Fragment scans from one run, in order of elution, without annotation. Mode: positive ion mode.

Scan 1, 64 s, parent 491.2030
114.0370, 16
144.0667, 7
160.0428, 100
162.0762, 21
176.0709, 16
217.0648, 13
289.1396, 15
335.1050, 6
473.1889, 3
482.1958, 7
491.2008, 23

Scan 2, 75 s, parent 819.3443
114.0380, 3
144.0651, 12
160.0428, 44
162.0763, 48
163.1078, 71
176.0706, 40
193.0974, 12
217.0653, 16
289.1393, 19
335.1066, 19
337.1412, 11
819.3423, 100

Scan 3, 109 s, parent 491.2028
114.0376, 14
144.0662, 8
160.0430, 100
162.0763, 17
176.0709, 19
187.1091, 3
193.0977, 3
217.0644, 14
220.0437, 7
271.1292, 11
289.1405, 17
307.1502, 13
325.1613, 4
335.1077, 6
411.6846, 6
482.1958, 5
491.2022, 24

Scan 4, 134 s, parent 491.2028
114.0373, 16
144.0656, 8
160.0430, 100
162.0762, 21
176.0708, 18
193.0974, 4
217.0647, 15
271.1287, 11
289.1399, 17
307.1497, 13
335.1060, 6
337.1387, 3
411.6844, 5
482.1969, 5
491.2019, 29

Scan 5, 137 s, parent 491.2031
114.0375, 16
144.0661, 8
160.0428, 100
162.0763, 16
176.0711, 19
193.0973, 3
217.0646, 14
220.0428, 7
289.1408, 20
307.1503, 14
325.1612, 4
335.1056, 7
411.6852, 6
482.1948, 7
491.2004, 28

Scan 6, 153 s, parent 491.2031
114.0379, 15
144.0659, 7
160.0431, 100
162.0762, 17
176.0714, 18
193.0972, 4
217.0646, 12
289.1399, 17
307.1506, 13
335.1062, 6
411.6848, 6
491.2015, 30

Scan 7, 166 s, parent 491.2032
114.0376, 16
144.0660, 7
160.0428, 100
162.0758, 17
176.0709, 17
187.1078, 4
217.0650, 16
271.1292, 11
289.1390, 15
307.1501, 11
335.1068, 6
482.1956, 7
491.2011, 29

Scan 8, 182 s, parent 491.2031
114.0377, 13
160.0428, 100
162.0766, 18
176.0712, 16
217.0643, 14
289.1397, 16
307.1496, 11
335.1078, 5
411.6839, 6
491.2017, 28

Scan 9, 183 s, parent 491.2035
114.0373, 12
144.0656, 7
160.0428, 100
162.0763, 17
176.0715, 17
187.1099, 5
217.0644, 14
289.1399, 17
335.1051, 7
411.6847, 6
482.1968, 6
491.2007, 33

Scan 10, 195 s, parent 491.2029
114.0377, 15
144.0661, 8
160.0429, 100
162.0764, 18
176.0705, 17
217.0645, 12
289.1402, 15
307.1506, 13
411.6847, 7
491.2018, 30

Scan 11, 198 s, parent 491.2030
114.0374, 16
144.0667, 8
160.0433, 100
162.0769, 19
176.0710, 21
193.0988, 5
217.0646, 14
289.1413, 18
482.1988, 7
491.2026, 30

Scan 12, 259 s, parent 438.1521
106.9988, 20
159.0920, 100
160.0950, 11
438.1514, 17

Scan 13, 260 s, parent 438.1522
106.9987, 20
159.0921, 100
160.0955, 13
213.1395, 5
438.1513, 18

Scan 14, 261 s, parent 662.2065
106.9983, 15
128.0533, 13
139.0875, 7
174.0589, 55
189.0696, 39
217.0647, 11
231.1499, 10
259.0729, 12
275.1408, 5
309.1273, 100
310.1296, 22
353.1176, 32
456.1625, 24
662.2049, 53

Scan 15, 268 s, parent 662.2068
91.0550, 4
128.0530, 12
139.0867, 4
174.0587, 49
177.1029, 16
217.0643, 8
259.0725, 12
309.1267, 100
353.1169, 32
456.1645, 8
662.2045, 34

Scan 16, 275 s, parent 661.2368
128.0532, 12
174.0592, 50
177.1029, 11
263.1220, 8
309.1269, 100
353.1165, 29

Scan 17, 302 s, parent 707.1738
128.0534, 14
136.0764, 6
160.0433, 60
174.0588, 54
177.1029, 11
217.0650, 9
261.0227, 8
263.1219, 10
309.1273, 50
335.1072, 5
353.1171, 100
355.0641, 29
356.0673, 8

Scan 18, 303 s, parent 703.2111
128.0533, 11
160.0432, 56
174.0587, 48
177.1030, 10
217.0648, 9
309.1274, 46
353.1171, 100
355.0643, 30

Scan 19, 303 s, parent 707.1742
114.0375, 3
128.0532, 14
136.0763, 6
160.0431, 63
174.0588, 56
177.1032, 9
217.0651, 9
261.0220, 10
263.1216, 11
309.1273, 55
335.1078, 6
353.1166, 100
355.0641, 40
356.0674, 11

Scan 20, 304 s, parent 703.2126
128.0532, 14
160.0433, 59
174.0587, 45
177.1026, 9
217.0652, 7
261.0222, 11
309.1275, 48
353.1167, 100
355.0638, 45
356.0675, 6

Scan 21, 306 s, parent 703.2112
114.0379, 3
128.0529, 13
160.0430, 71
174.0586, 53
176.0712, 11
261.0225, 24
309.1271, 48
353.1162, 99
355.0638, 100

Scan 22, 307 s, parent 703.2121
114.0385, 3
128.0533, 11
160.0429, 56
174.0589, 44
177.1028, 8
261.0219, 22
309.1273, 40
353.1170, 72
355.0640, 100

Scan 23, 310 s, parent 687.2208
114.0380, 4
160.0431, 100
176.0709, 69
309.1277, 5
335.1064, 24
353.1171, 13
355.0626, 3

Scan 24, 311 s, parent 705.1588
128.0537, 4
160.0434, 23
174.0589, 14
176.0707, 6
261.0226, 22
309.1277, 14
351.1019, 10
353.1171, 30
355.0639, 100

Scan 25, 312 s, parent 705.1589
160.0434, 15
174.0594, 10
176.0711, 3
261.0225, 21
309.1274, 10
351.1017, 11
353.1168, 21
355.0641, 100

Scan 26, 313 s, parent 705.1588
160.0432, 13
174.0591, 9
261.0220, 21
309.1277, 9
351.1014, 11
353.1168, 18
355.0638, 100

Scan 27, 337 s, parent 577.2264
114.0377, 11
144.0653, 8
160.0431, 100
162.0763, 19
176.0702, 18
193.0974, 4
217.0647, 16
335.1071, 10
337.1407, 6
577.2235, 26

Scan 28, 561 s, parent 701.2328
114.0378, 33
128.0532, 10
160.0434, 83
171.0599, 11
174.0589, 23
186.0592, 48
187.0873, 31
203.0850, 53
217.0652, 32
220.0432, 19
289.1009, 16
309.1261, 17
321.1275, 59
335.1072, 17
367.1331, 49
494.1422, 13
542.1956, 13
701.2287, 100

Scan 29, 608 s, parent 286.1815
132.0445, 4
159.0684, 18
184.0768, 14
286.1809, 100

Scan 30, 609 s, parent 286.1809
106.0869, 5
159.0681, 18
184.0766, 14
286.1807, 100

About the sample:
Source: Mus musculus
MS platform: impact II
Preparation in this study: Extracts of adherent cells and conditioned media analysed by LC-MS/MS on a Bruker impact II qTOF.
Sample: treatment: exposed to B. thailandensis; strain: RAW264.7; material: conditioned medium; time: 3 h post exposure; dose: MOI 200
Title: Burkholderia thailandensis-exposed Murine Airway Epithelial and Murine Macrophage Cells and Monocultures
